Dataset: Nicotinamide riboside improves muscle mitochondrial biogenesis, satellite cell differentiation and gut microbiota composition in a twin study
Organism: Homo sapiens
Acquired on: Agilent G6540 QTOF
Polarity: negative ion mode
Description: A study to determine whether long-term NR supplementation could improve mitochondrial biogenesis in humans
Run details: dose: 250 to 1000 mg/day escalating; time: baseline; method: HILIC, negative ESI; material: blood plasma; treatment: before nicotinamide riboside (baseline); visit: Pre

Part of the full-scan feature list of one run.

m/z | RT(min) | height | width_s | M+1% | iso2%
877.002 | 4.15 | 1.4e3 | 28 | - | -
170.944 | 4.15 | 1.3e3 | 50 | - | -
700.995 | 4.15 | 1.3e3 | 4 | - | -
994.999 | 4.15 | 1.2e3 | 31 | - | -
953.005 | 4.15 | 1.2e3 | 20 | - | -
867.000 | 4.15 | 1.1e3 | 42 | - | -
284.995 | 4.16 | 2.0e3 | 58 | - | -
352.991 | 4.16 | 1.9e3 | 25 | - | -
644.996 | 4.16 | 1.8e3 | 74 | - | -
332.995 | 4.16 | 1.8e3 | 21 | - | -
696.998 | 4.16 | 1.7e3 | 76 | - | -
650.997 | 4.16 | 1.7e3 | 60 | - | -
736.998 | 4.16 | 1.6e3 | 75 | - | -
462.994 | 4.16 | 1.6e3 | 14 | - | -
762.999 | 4.16 | 1.6e3 | 27 | - | -
250.994 | 4.16 | 1.6e3 | 57 | - | -
290.992 | 4.16 | 1.6e3 | 7 | - | -
861.001 | 4.16 | 1.5e3 | 28 | - | -
875.003 | 4.16 | 1.5e3 | 24 | - | -
791.002 | 4.16 | 1.5e3 | 50 | - | -
831.001 | 4.16 | 1.4e3 | 46 | - | -
1035.002 | 4.16 | 1.3e3 | 40 | - | -
883.002 | 4.16 | 1.3e3 | 74 | - | -
1015.003 | 4.16 | 1.3e3 | 40 | - | -
985.006 | 4.16 | 1.2e3 | 21 | - | -
822.992 | 4.16 | 1.1e3 | 6 | - | -
1017.006 | 4.16 | 1.1e3 | 56 | - | -
340.999 | 4.18 | 2.0e3 | 4 | - | -
618.998 | 4.18 | 1.9e3 | 51 | - | -
855.002 | 4.18 | 1.8e3 | 31 | - | -
558.993 | 4.18 | 1.8e3 | 13 | - | -
742.999 | 4.18 | 1.7e3 | 75 | - | -
626.997 | 4.18 | 1.6e3 | 53 | - | -
740.998 | 4.18 | 1.6e3 | 43 | - | -
833.003 | 4.18 | 1.5e3 | 35 | - | -
809.001 | 4.18 | 1.5e3 | 30 | - | -
849.000 | 4.18 | 1.3e3 | 35 | - | -
328.993 | 4.18 | 1.3e3 | 10 | - | -
1013.002 | 4.18 | 1.2e3 | 28 | - | -
598.996 | 4.19 | 2.1e3 | 68 | - | -
430.995 | 4.19 | 2.0e3 | 10 | - | -
648.997 | 4.19 | 2.0e3 | 74 | - | -
364.994 | 4.19 | 1.8e3 | 6 | - | -
594.991 | 4.19 | 1.8e3 | 17 | - | -
380.988 | 4.19 | 1.7e3 | 5 | - | -
286.995 | 4.19 | 1.6e3 | 6 | - | -
730.995 | 4.19 | 1.6e3 | 15 | - | -
868.996 | 4.19 | 1.5e3 | 4 | - | -
291.006 | 4.19 | 1.5e3 | 8 | - | -
939.002 | 4.19 | 1.4e3 | 53 | - | -
947.001 | 4.19 | 1.3e3 | 67 | - | -
230.988 | 4.20 | 1.8e3 | 75 | - | -
444.993 | 4.20 | 1.8e3 | 9 | - | -
228.992 | 4.20 | 1.8e3 | 23 | - | -
839.001 | 4.20 | 1.6e3 | 31 | - | -
752.998 | 4.20 | 1.6e3 | 64 | - | -
360.995 | 4.20 | 1.5e3 | 7 | - | -
845.005 | 4.20 | 1.5e3 | 15 | - | -
768.998 | 4.20 | 1.5e3 | 37 | - | -
891.003 | 4.20 | 1.2e3 | 34 | - | -
526.993 | 4.21 | 1.9e3 | 16 | - | -
664.997 | 4.21 | 1.9e3 | 61 | - | -
656.998 | 4.21 | 1.8e3 | 68 | - | -
588.995 | 4.21 | 1.8e3 | 76 | - | -
352.987 | 4.21 | 1.7e3 | 5 | - | -
668.999 | 4.21 | 1.7e3 | 75 | - | -
690.996 | 4.21 | 1.6e3 | 30 | - | -
702.998 | 4.21 | 1.5e3 | 58 | - | -
662.997 | 4.21 | 1.5e3 | 32 | - | -
785.000 | 4.21 | 1.4e3 | 73 | - | -
282.996 | 4.21 | 1.4e3 | 31 | - | -
937.008 | 4.21 | 1.4e3 | 14 | - | -
847.002 | 4.21 | 1.3e3 | 24 | - | -
894.998 | 4.21 | 1.2e3 | 17 | - | -
572.995 | 4.22 | 2.1e3 | 48 | - | -
242.989 | 4.22 | 2.1e3 | 48 | - | -
342.988 | 4.22 | 2.0e3 | 48 | - | -
402.992 | 4.22 | 2.0e3 | 7 | - | -
751.000 | 4.22 | 1.9e3 | 72 | - | -
562.996 | 4.22 | 1.8e3 | 26 | - | -
640.996 | 4.22 | 1.7e3 | 24 | - | -
348.995 | 4.22 | 1.6e3 | 11 | - | -
827.001 | 4.22 | 1.5e3 | 57 | - | -
322.990 | 4.22 | 1.5e3 | 7 | - | -
278.992 | 4.22 | 1.4e3 | 8 | - | -
738.999 | 4.22 | 1.4e3 | 14 | - | -
247.000 | 4.22 | 1.3e3 | 4 | - | -
985.002 | 4.22 | 1.2e3 | 23 | - | -
933.002 | 4.22 | 1.2e3 | 33 | - | -
412.990 | 4.23 | 2.1e3 | 23 | - | -
498.997 | 4.23 | 2.0e3 | 19 | - | -
550.993 | 4.23 | 1.9e3 | 27 | - | -
600.995 | 4.23 | 1.8e3 | 48 | - | -
366.995 | 4.23 | 1.8e3 | 24 | - | -
254.991 | 4.23 | 1.7e3 | 14 | - | -
274.991 | 4.23 | 1.7e3 | 57 | - | -
320.992 | 4.23 | 1.5e3 | 5 | - | -
577.001 | 4.23 | 1.4e3 | 6 | - | -
905.003 | 4.23 | 1.2e3 | 72 | - | -
222.999 | 4.23 | 1.2e3 | 5 | - | -
1003.006 | 4.23 | 1.2e3 | 17 | - | -
682.996 | 4.24 | 1.8e3 | 30 | - | -
680.997 | 4.24 | 1.8e3 | 29 | - | -
398.999 | 4.24 | 1.8e3 | 10 | - | -
652.997 | 4.24 | 1.6e3 | 34 | - | -
538.990 | 4.24 | 1.6e3 | 5 | - | -
881.003 | 4.24 | 1.4e3 | 68 | - | -
744.990 | 4.24 | 1.3e3 | 21 | - | -
764.999 | 4.25 | 1.6e3 | 43 | - | -
378.992 | 4.25 | 1.6e3 | 12 | - | -
192.990 | 4.27 | 1.5e3 | 29 | - | -
330.990 | 4.27 | 1.3e3 | 5 | - | -
498.995 | 4.28 | 1.8e3 | 16 | - | -
591.000 | 4.28 | 1.6e3 | 8 | - | -
354.991 | 4.29 | 1.7e3 | 20 | - | -
641.004 | 4.29 | 1.4e3 | 6 | - | -
434.997 | 4.30 | 1.7e3 | 7 | - | -
426.994 | 4.30 | 1.5e3 | 8 | - | -
927.013 | 4.30 | 1.2e3 | 7 | - | -
322.995 | 4.31 | 1.8e3 | 6 | - | -
292.989 | 4.31 | 1.8e3 | 25 | - | -
570.996 | 4.31 | 1.8e3 | 62 | - | -
362.991 | 4.31 | 1.6e3 | 26 | - | -
414.996 | 4.32 | 1.8e3 | 18 | - | -
320.990 | 4.32 | 1.6e3 | 13 | - | -
731.002 | 4.32 | 1.4e3 | 10 | - | -
658.991 | 4.32 | 1.4e3 | 7 | - | -
844.994 | 4.32 | 1.2e3 | 19 | - | -
402.993 | 4.33 | 1.6e3 | 11 | - | -
879.001 | 4.33 | 1.4e3 | 15 | - | -
937.002 | 4.33 | 1.2e3 | 17 | - | -
801.002 | 4.34 | 1.7e3 | 31 | - | -
586.997 | 4.35 | 2.1e3 | 15 | - | -
396.993 | 4.35 | 2.0e3 | 23 | - | -
160.842 | 4.35 | 1.9e3 | 17 | - | -
130.993 | 4.35 | 1.7e3 | 59 | - | -
604.999 | 4.35 | 1.5e3 | 5 | - | -
262.991 | 4.35 | 1.4e3 | 13 | - | -
168.991 | 4.35 | 1.3e3 | 59 | - | -
836.997 | 4.35 | 1.2e3 | 11 | - | -
242.988 | 4.36 | 1.5e3 | 18 | - | -
492.995 | 4.37 | 1.6e3 | 13 | - | -
674.997 | 4.38 | 1.9e3 | 37 | - | -
863.009 | 4.38 | 1.2e3 | 8 | - | -
506.992 | 4.39 | 1.7e3 | 20 | - | -
594.993 | 4.39 | 1.7e3 | 13 | - | -
430.991 | 4.39 | 1.7e3 | 20 | - | -
346.991 | 4.39 | 1.4e3 | 8 | - | -
931.003 | 4.39 | 1.3e3 | 40 | - | -
252.990 | 4.40 | 1.8e3 | 13 | - | -
558.991 | 4.40 | 1.7e3 | 20 | - | -
608.998 | 4.40 | 1.4e3 | 9 | - | -
813.002 | 4.40 | 1.4e3 | 15 | - | -
927.004 | 4.40 | 1.2e3 | 48 | - | -
929.001 | 4.40 | 1.2e3 | 15 | - | -
504.997 | 4.41 | 2.1e3 | 25 | - | -
654.996 | 4.41 | 1.8e3 | 13 | - | -
544.985 | 4.41 | 1.6e3 | 15 | - | -
630.998 | 4.41 | 1.6e3 | 17 | - | -
518.994 | 4.41 | 1.6e3 | 22 | - | -
629.001 | 4.41 | 1.4e3 | 9 | - | -
759.003 | 4.41 | 1.3e3 | 12 | - | -
851.005 | 4.41 | 1.3e3 | 7 | - | -
775.001 | 4.41 | 1.3e3 | 17 | - | -
738.999 | 4.41 | 1.2e3 | 14 | - | -
352.990 | 4.42 | 1.8e3 | 7 | - | -
484.996 | 4.42 | 1.8e3 | 4 | - | -
664.997 | 4.42 | 1.7e3 | 17 | - | -
632.999 | 4.42 | 1.7e3 | 23 | - | -
640.992 | 4.42 | 1.7e3 | 8 | - | -
392.989 | 4.42 | 1.7e3 | 26 | - | -
336.987 | 4.42 | 1.7e3 | 9 | - | -
414.991 | 4.42 | 1.6e3 | 9 | - | -
528.995 | 4.42 | 1.5e3 | 17 | - | -
680.995 | 4.42 | 1.5e3 | 14 | - | -
722.998 | 4.42 | 1.4e3 | 34 | - | -
570.992 | 4.42 | 1.4e3 | 5 | - | -
494.986 | 4.42 | 1.4e3 | 11 | - | -
607.001 | 4.42 | 1.3e3 | 4 | - | -
875.006 | 4.42 | 1.2e3 | 14 | - | -
208.986 | 4.42 | 1.2e3 | 31 | - | -
400.994 | 4.43 | 2.1e3 | 17 | - | -
372.997 | 4.43 | 1.8e3 | 5 | - | -
486.998 | 4.43 | 1.6e3 | 6 | - | -
823.002 | 4.43 | 1.5e3 | 15 | - | -
332.994 | 4.43 | 1.4e3 | 7 | - | -
328.994 | 4.43 | 1.4e3 | 9 | - | -
288.996 | 4.43 | 1.4e3 | 16 | - | -
730.998 | 4.43 | 1.3e3 | 6 | - | -
240.989 | 4.43 | 1.2e3 | 12 | - | -
865.002 | 4.44 | 1.6e3 | 17 | - | -
304.990 | 4.44 | 1.5e3 | 18 | - | -
923.001 | 4.44 | 1.3e3 | 11 | - | -
704.992 | 4.44 | 1.3e3 | 11 | - | -
901.004 | 4.44 | 1.2e3 | 13 | - | -
770.994 | 4.44 | 1.2e3 | 7 | - | -
917.002 | 4.44 | 1.2e3 | 43 | - | -
580.997 | 4.45 | 1.6e3 | 17 | - | -
404.997 | 4.45 | 1.6e3 | 8 | - | -
262.994 | 4.45 | 1.6e3 | 8 | - | -
640.999 | 4.45 | 1.6e3 | 11 | - | -
348.993 | 4.45 | 1.4e3 | 9 | - | -
254.988 | 4.45 | 1.3e3 | 10 | - | -
748.993 | 4.45 | 1.3e3 | 15 | - | -
706.993 | 4.45 | 1.2e3 | 10 | - | -
226.993 | 4.46 | 2.1e3 | 36 | - | -
620.989 | 4.46 | 1.7e3 | 10 | - | -
436.995 | 4.46 | 1.6e3 | 2 | - | -
708.998 | 4.46 | 1.6e3 | 40 | - | -
336.990 | 4.46 | 1.4e3 | 6 | - | -
658.997 | 4.46 | 1.4e3 | 9 | - | -
794.990 | 4.46 | 1.3e3 | 13 | - | -
799.001 | 4.46 | 1.3e3 | 19 | - | -
220.987 | 4.46 | 1.2e3 | 13 | - | -
546.995 | 4.47 | 2.0e3 | 33 | - | -
424.988 | 4.47 | 1.7e3 | 15 | - | -
468.994 | 4.47 | 1.6e3 | 4 | - | -
314.989 | 4.47 | 1.5e3 | 9 | - | -
258.999 | 4.47 | 1.5e3 | 12 | - | -
278.989 | 4.47 | 1.4e3 | 15 | - | -
510.992 | 4.47 | 1.3e3 | 7 | - | -
911.002 | 4.47 | 1.2e3 | 18 | - | -
406.990 | 4.48 | 2.0e3 | 4 | - | -
386.992 | 4.48 | 1.8e3 | 12 | - | -
456.989 | 4.48 | 1.6e3 | 6 | - | -
598.997 | 4.48 | 1.6e3 | 7 | - | -
462.997 | 4.48 | 1.5e3 | 12 | - | -
750.990 | 4.48 | 1.4e3 | 4 | - | -
260.995 | 4.48 | 1.2e3 | 20 | - | -
452.993 | 4.49 | 1.9e3 | 7 | - | -
478.991 | 4.49 | 1.8e3 | 6 | - | -
290.997 | 4.49 | 1.8e3 | 6 | - | -
338.994 | 4.49 | 1.7e3 | 9 | - | -
460.990 | 4.49 | 1.6e3 | 6 | - | -
444.989 | 4.49 | 1.4e3 | 5 | - | -
570.995 | 4.49 | 1.4e3 | 7 | - | -
832.994 | 4.49 | 1.4e3 | 7 | - | -
474.988 | 4.49 | 1.4e3 | 7 | - | -
608.991 | 4.49 | 1.2e3 | 9 | - | -
436.991 | 4.50 | 1.8e3 | 6 | - | -
372.991 | 4.50 | 1.7e3 | 6 | - | -
422.999 | 4.50 | 1.6e3 | 6 | - | -
286.991 | 4.50 | 1.6e3 | 7 | - | -
296.996 | 4.50 | 1.6e3 | 10 | - | -
180.988 | 4.50 | 1.6e3 | 15 | - | -
346.995 | 4.50 | 1.4e3 | 12 | - | -
740.996 | 4.50 | 1.3e3 | 17 | - | -
862.999 | 4.50 | 1.2e3 | 12 | - | -
280.986 | 4.51 | 1.8e3 | 11 | - | -
482.990 | 4.51 | 1.7e3 | 7 | - | -
486.992 | 4.51 | 1.7e3 | 9 | - | -
504.998 | 4.51 | 1.6e3 | 8 | - | -
730.991 | 4.51 | 1.4e3 | 5 | - | -
836.993 | 4.51 | 1.2e3 | 6 | - | -
442.988 | 4.51 | 1.2e3 | 5 | - | -
638.994 | 4.51 | 1.2e3 | 5 | - | -
406.995 | 4.52 | 1.9e3 | 5 | - | -
456.995 | 4.52 | 1.6e3 | 5 | - | -
650.998 | 4.52 | 1.5e3 | 13 | - | -
404.991 | 4.52 | 1.5e3 | 5 | - | -
332.999 | 4.52 | 1.4e3 | 9 | - | -
661.002 | 4.52 | 1.4e3 | 12 | - | -
602.988 | 4.52 | 1.3e3 | 6 | - | -
771.007 | 4.52 | 1.2e3 | 7 | - | -
340.991 | 4.53 | 1.9e3 | 5 | - | -
322.993 | 4.53 | 1.6e3 | 12 | - | -
564.994 | 4.53 | 1.6e3 | 9 | - | -
304.987 | 4.53 | 1.5e3 | 7 | - | -
414.995 | 4.53 | 1.5e3 | 5 | - | -
745.001 | 4.53 | 1.4e3 | 6 | - | -
707.003 | 4.53 | 1.4e3 | 4 | - | -
650.991 | 4.53 | 1.3e3 | 7 | - | -
474.996 | 4.53 | 1.2e3 | 6 | - | -
288.993 | 4.53 | 1.2e3 | 4 | - | -
382.994 | 4.53 | 1.2e3 | 6 | - | -
444.983 | 4.54 | 1.6e3 | 3 | - | -
692.999 | 4.54 | 1.3e3 | 9 | - | -
640.990 | 4.55 | 1.4e3 | 7 | - | -
632.991 | 4.55 | 1.3e3 | 6 | - | -
552.989 | 4.56 | 1.3e3 | 2 | - | -
1472.732 | 4.64 | 1.3e3 | 8 | - | -
1336.757 | 4.65 | 1.8e3 | 9 | 32 | -
1030.814 | 4.66 | 2.1e3 | 9 | - | -
962.827 | 4.66 | 1.9e3 | 6 | - | -
1404.744 | 4.66 | 1.8e3 | 8 | 35 | -
1540.718 | 4.66 | 1.2e3 | 7 | - | -
1166.789 | 4.67 | 1.8e3 | 7 | - | -
894.838 | 4.67 | 1.7e3 | 7 | - | -
1234.774 | 4.67 | 1.5e3 | 6 | - | -
1098.801 | 4.68 | 1.6e3 | 9 | - | -
474.989 | 4.68 | 1.5e3 | 6 | - | -
452.999 | 4.68 | 1.4e3 | 6 | - | -
826.852 | 4.69 | 1.8e3 | 11 | - | -
758.866 | 4.69 | 1.3e3 | 10 | - | -
336.991 | 4.72 | 1.5e3 | 6 | - | -
410.986 | 4.72 | 1.2e3 | 6 | - | -
332.996 | 4.73 | 1.4e3 | 13 | - | -
520.988 | 4.73 | 1.2e3 | 11 | - | -
496.997 | 4.73 | 1.2e3 | 7 | - | -
440.993 | 4.74 | 1.4e3 | 8 | - | -
686.999 | 4.76 | 1.3e3 | 11 | - | -
272.998 | 4.76 | 1.3e3 | 7 | - | -
334.988 | 4.77 | 1.4e3 | 14 | - | -
628.997 | 4.77 | 1.2e3 | 15 | - | -
494.981 | 4.77 | 1.2e3 | 7 | - | -
528.994 | 4.78 | 1.6e3 | 28 | - | -
320.997 | 4.78 | 1.2e3 | 9 | - | -
318.985 | 4.79 | 2.0e3 | 12 | - | -
450.991 | 4.79 | 1.9e3 | 14 | - | -
382.998 | 4.79 | 1.6e3 | 11 | - | -
800.998 | 4.79 | 1.3e3 | 22 | - | -
308.995 | 4.80 | 1.8e3 | 7 | - | -
316.988 | 4.80 | 1.6e3 | 26 | - | -
362.987 | 4.80 | 1.5e3 | 10 | - | -
516.994 | 4.80 | 1.4e3 | 8 | - | -
652.995 | 4.80 | 1.3e3 | 16 | - | -
554.990 | 4.80 | 1.2e3 | 5 | - | -
534.997 | 4.81 | 1.6e3 | 12 | - | -
424.991 | 4.81 | 1.6e3 | 21 | - | -
438.991 | 4.81 | 1.5e3 | 12 | - | -
364.991 | 4.81 | 1.4e3 | 12 | - | -
508.991 | 4.81 | 1.3e3 | 8 | - | -
328.989 | 4.81 | 1.3e3 | 15 | - | -
578.868 | 4.82 | 1.7e3 | 11 | - | -
518.992 | 4.82 | 1.6e3 | 24 | - | -
288.993 | 4.82 | 1.4e3 | 9 | - | -
646.855 | 4.82 | 1.3e3 | 12 | - | -
442.894 | 4.82 | 1.3e3 | 12 | - | -
794.995 | 4.82 | 1.2e3 | 8 | - | -
712.991 | 4.82 | 1.2e3 | 10 | - | -
402.991 | 4.83 | 1.7e3 | 12 | - | -
510.882 | 4.83 | 1.6e3 | 11 | - | -
312.991 | 4.83 | 1.3e3 | 18 | - | -
466.992 | 4.83 | 1.3e3 | 10 | - | -
274.991 | 4.83 | 1.2e3 | 17 | - | -
444.984 | 4.84 | 1.9e3 | 22 | - | -
262.993 | 4.84 | 1.6e3 | 20 | - | -
510.996 | 4.84 | 1.2e3 | 6 | - | -
430.991 | 4.85 | 1.5e3 | 23 | - | -
505.000 | 4.85 | 1.4e3 | 16 | - | -
250.995 | 4.85 | 1.4e3 | 18 | - | -
634.996 | 4.86 | 1.7e3 | 83 | - | -
306.997 | 4.86 | 1.6e3 | 12 | - | -
436.990 | 4.86 | 1.6e3 | 12 | - | -
494.985 | 4.86 | 1.6e3 | 10 | - | -
480.990 | 4.86 | 1.5e3 | 17 | - | -
306.920 | 4.86 | 1.4e3 | 10 | - | -
366.994 | 4.86 | 1.2e3 | 8 | - | -
556.994 | 4.86 | 1.2e3 | 9 | - | -
218.988 | 4.87 | 1.8e3 | 23 | - | -
322.992 | 4.87 | 1.5e3 | 4 | - | -
292.987 | 4.87 | 1.3e3 | 21 | - | -
306.992 | 4.87 | 1.3e3 | 16 | - | -
536.992 | 4.87 | 1.2e3 | 9 | - | -
620.999 | 4.87 | 1.2e3 | 11 | - | -
324.991 | 4.88 | 2.0e3 | 14 | - | -
492.992 | 4.89 | 1.4e3 | 86 | - | -
620.990 | 4.89 | 1.2e3 | 10 | - | -
316.992 | 4.89 | 1.2e3 | 4 | - | -
226.996 | 4.90 | 1.6e3 | 12 | - | -
580.992 | 4.90 | 1.5e3 | 33 | - | -
594.986 | 4.90 | 1.4e3 | 20 | - | -
698.994 | 4.90 | 1.2e3 | 13 | - | -
386.993 | 4.91 | 1.6e3 | 20 | - | -
486.992 | 4.91 | 1.6e3 | 9 | - | -
372.995 | 4.91 | 1.4e3 | 18 | - | -
826.998 | 4.91 | 1.2e3 | 14 | - | -
446.993 | 4.91 | 1.2e3 | 21 | - | -
420.995 | 4.92 | 1.6e3 | 17 | - | -
280.984 | 4.92 | 1.6e3 | 17 | - | -
570.992 | 4.92 | 1.5e3 | 10 | - | -
514.994 | 4.93 | 1.8e3 | 26 | - | -
414.993 | 4.93 | 1.7e3 | 12 | - | -
330.988 | 4.93 | 1.6e3 | 10 | - | -
474.990 | 4.93 | 1.5e3 | 20 | - | -
704.996 | 4.93 | 1.4e3 | 46 | - | -
694.991 | 4.93 | 1.3e3 | 25 | - | -
626.992 | 4.93 | 1.3e3 | 17 | - | -
278.991 | 4.93 | 1.2e3 | 7 | - | -
560.991 | 4.93 | 1.2e3 | 23 | - | -
608.996 | 4.93 | 1.2e3 | 7 | - | -
696.994 | 4.93 | 1.2e3 | 7 | - | -
794.998 | 4.93 | 1.2e3 | 8 | - | -
314.990 | 4.94 | 1.7e3 | 18 | - | -
468.991 | 4.94 | 1.7e3 | 26 | - | -
636.998 | 4.94 | 1.5e3 | 19 | - | -
751.002 | 4.94 | 1.2e3 | 37 | - | -
340.997 | 4.95 | 1.5e3 | 15 | - | -
354.991 | 4.95 | 1.5e3 | 10 | - | -
542.992 | 4.95 | 1.4e3 | 30 | - | -
747.001 | 4.95 | 1.3e3 | 24 | - | -
350.992 | 4.96 | 2.1e3 | 47 | - | -
802.998 | 4.96 | 1.3e3 | 7 | - | -
320.995 | 4.96 | 1.3e3 | 12 | - | -
674.993 | 4.97 | 1.3e3 | 15 | - | -
712.999 | 4.98 | 1.3e3 | 9 | - | -
548.996 | 4.98 | 1.3e3 | 18 | - | -
628.996 | 4.98 | 1.3e3 | 29 | - | -
779.002 | 4.98 | 1.2e3 | 15 | - | -
226.993 | 4.99 | 1.6e3 | 12 | - | -
